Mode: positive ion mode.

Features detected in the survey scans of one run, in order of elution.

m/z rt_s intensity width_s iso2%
182.968 793 3.3e1 12 -
165.992 794 1.6e1 3 -
335.268 794 1.5e1 5 -
488.168 794 1.5e1 6 -
263.240 794 3.6e1 4 -
115.969 794 2.7e1 15 -
145.952 794 1.9e1 5 -
112.520 795 3.0e1 38 -
184.992 797 4.8e1 4 -
545.393 797 4.6e1 12 -
241.888 797 2.2e1 11 -
141.964 797 2.7e1 5 -
143.966 798 5.5e1 28 -
779.470 798 1.7e1 10 -
263.236 799 1.7e1 4 -
493.175 799 1.5e1 12 -
491.178 799 3.1e1 2 -
223.997 799 2.0e1 6 -
113.969 801 2.8e1 8 -
487.360 801 1.7e1 8 -
570.460 801 1.5e1 6 -
141.987 801 3.1e1 5 -
158.972 801 2.2e1 4 -
263.241 802 2.7e1 5 -
165.995 803 1.6e1 6 -
775.511 803 1.4e1 10 -
154.969 803 1.4e1 9 -
546.397 803 1.8e1 6 -
407.188 803 1.4e1 3 -
435.250 804 2.6e1 10 -
774.506 804 2.0e1 4 -
100.014 804 1.6e1 14 -
143.963 805 4.7e1 4 -
140.998 805 3.5e1 5 -
182.971 805 3.5e1 5 -
145.963 805 1.9e1 2 -
142.993 805 1.7e1 7 -
839.517 805 1.7e1 7 -
142.996 807 2.0e1 5 -
457.234 807 1.5e1 3 -
186.982 807 3.7e1 5 -
313.906 807 1.4e1 4 -
165.995 808 1.9e1 11 -
338.283 809 3.6e1 13 -
243.894 809 2.8e1 6 -
145.961 809 2.1e1 9 -
466.277 809 3.9e1 4 -
524.391 809 2.5e1 5 -
540.195 809 2.1e1 3 -
263.242 809 1.9e1 4 -
443.335 809 1.8e1 6 -
506.260 810 2.0e1 4 -
966.532 811 1.6e1 7 -
291.617 811 1.5e1 5 -
290.612 811 2.9e1 4 -
464.210 811 2.2e1 5 -
917.537 811 1.4e1 5 -
302.984 812 5.2e1 15 -
529.391 812 4.7e1 3 -
182.968 812 3.6e1 5 -
537.202 812 3.1e1 11 -
113.968 812 1.9e1 5 -
542.195 812 1.6e1 7 -
186.984 813 2.4e1 6 -
302.987 813 5.1e1 4 -
965.552 813 4.5e1 8 -
565.213 813 2.8e1 7 -
531.269 813 2.0e1 5 -
290.617 814 4.7e1 11 -
893.501 814 2.6e1 8 -
966.568 814 2.1e1 5 -
158.965 814 1.8e1 3 -
270.100 815 5.0e1 13 -
529.400 815 3.8e1 7 -
464.216 815 3.6e1 2 -
991.567 815 2.8e1 8 -
888.552 815 2.4e1 4 -
541.193 815 4.3e1 11 -
271.097 815 2.3e1 8 -
511.236 815 2.1e1 5 -
541.201 816 4.2e1 5 -
888.528 816 2.1e1 8 -
506.263 816 1.8e1 5 -
141.001 816 3.4e1 15 -
141.989 817 2.6e1 3 -
141.963 817 2.1e1 2 -
270.597 819 1.5e1 6 -
186.988 819 2.9e1 4 -
263.245 820 2.8e1 4 -
243.890 820 2.8e1 9 -
529.408 820 1.7e1 5 -
140.996 820 3.6e1 5 -
491.174 821 3.3e1 5 -
113.969 821 2.4e1 2 -
540.198 821 1.8e1 2 -
165.995 821 1.4e1 3 -
418.257 822 3.3e1 3 -
313.913 822 1.7e1 5 -
491.181 823 3.0e1 5 -
223.998 823 2.2e1 3 -
241.888 823 2.1e1 3 -
336.327 824 5.4e1 3 -
338.284 824 1.6e1 6 -
243.891 825 3.1e1 4 -
482.327 826 2.3e1 4 -
154.977 826 1.8e1 5 -
141.987 826 4.3e1 5 -
156.997 826 1.7e1 5 -
435.255 827 1.9e1 3 -
182.967 828 3.4e1 17 -
337.285 828 4.5e1 4 -
311.269 828 2.4e1 2 -
165.992 829 1.8e1 6 -
141.000 830 3.9e1 7 -
517.391 830 1.5e1 4 -
337.282 830 4.8e1 8 -
263.246 830 3.9e1 5 -
241.894 830 2.4e1 3 -
473.351 830 1.7e1 3 -
746.575 831 1.6e1 7 -
110.021 832 2.8e1 11 -
363.317 832 1.6e1 6 -
141.989 833 3.9e1 8 -
113.968 833 2.7e1 11 -
142.992 833 1.8e1 4 -
145.960 834 2.7e1 8 -
702.545 834 1.4e1 7 -
245.884 835 1.9e1 4 -
156.997 835 1.6e1 5 -
491.179 835 2.3e1 7 -
117.962 835 1.6e1 3 -
142.998 835 1.4e1 4 -
186.982 836 3.5e1 3 -
263.241 836 2.6e1 6 -
141.985 837 3.9e1 6 -
337.278 838 3.2e1 5 -
143.964 839 5.8e1 32 -
182.967 839 3.6e1 9 -
245.887 839 2.3e1 4 -
550.398 839 1.9e1 6 -
617.424 840 2.6e1 4 -
600.427 841 2.6e1 6 -
284.918 841 2.2e1 5 -
243.890 841 4.6e1 21 -
141.993 841 3.7e1 6 -
110.019 841 2.4e1 4 -
100.014 842 1.8e1 44 -
158.969 842 1.8e1 12 -
111.523 843 6.0e1 107 -
143.967 843 5.1e1 3 -
355.289 844 4.5e1 4 -
245.231 844 3.4e1 4 -
337.278 845 6.5e1 6 -
110.020 845 2.4e1 19 -
241.894 845 1.5e1 4 -
182.970 845 3.5e1 22 -
570.461 845 1.9e1 6 -
443.339 845 1.5e1 4 -
417.251 846 3.9e1 6 -
186.982 846 3.1e1 5 -
141.001 846 4.8e1 15 -
115.968 846 2.9e1 75 -
245.889 846 2.0e1 4 -
143.964 847 4.2e1 4 -
223.994 847 2.9e1 20 -
165.994 847 2.2e1 3 -
138.984 848 1.7e1 3 -
352.327 848 5.9e1 6 -
746.563 848 2.2e1 6 -
112.520 849 3.6e1 50 -
235.172 849 2.6e1 3 -
332.149 849 2.3e1 6 -
658.528 849 1.4e1 4 -
261.230 849 3.3e1 5 -
101.073 849 2.9e1 15 -
332.156 849 2.7e1 3 -
333.158 850 5.1e1 3 -
338.156 850 2.4e1 3 -
702.543 850 1.9e1 5 -
610.384 850 1.6e1 3 -
243.894 851 4.8e1 5 -
693.469 853 3.9e1 6 -
526.435 853 2.0e1 3 -
113.967 853 1.8e1 9 -
757.545 853 1.3e1 7 -
550.423 853 6.3e1 7 -
739.440 853 4.3e1 3 -
271.090 853 4.2e1 4 -
815.403 853 3.8e1 4 -
813.396 853 3.8e1 5 -
742.510 853 2.6e1 3 -
756.531 853 2.6e1 3 -
767.397 853 2.4e1 3 -
505.361 853 2.0e1 2 -
385.193 854 5.7e1 4 -
284.921 854 2.2e1 7 -
140.999 854 3.5e1 15 -
764.391 855 1.5e1 5 -
478.452 855 1.4e1 7 -
767.412 856 1.6e1 4 -
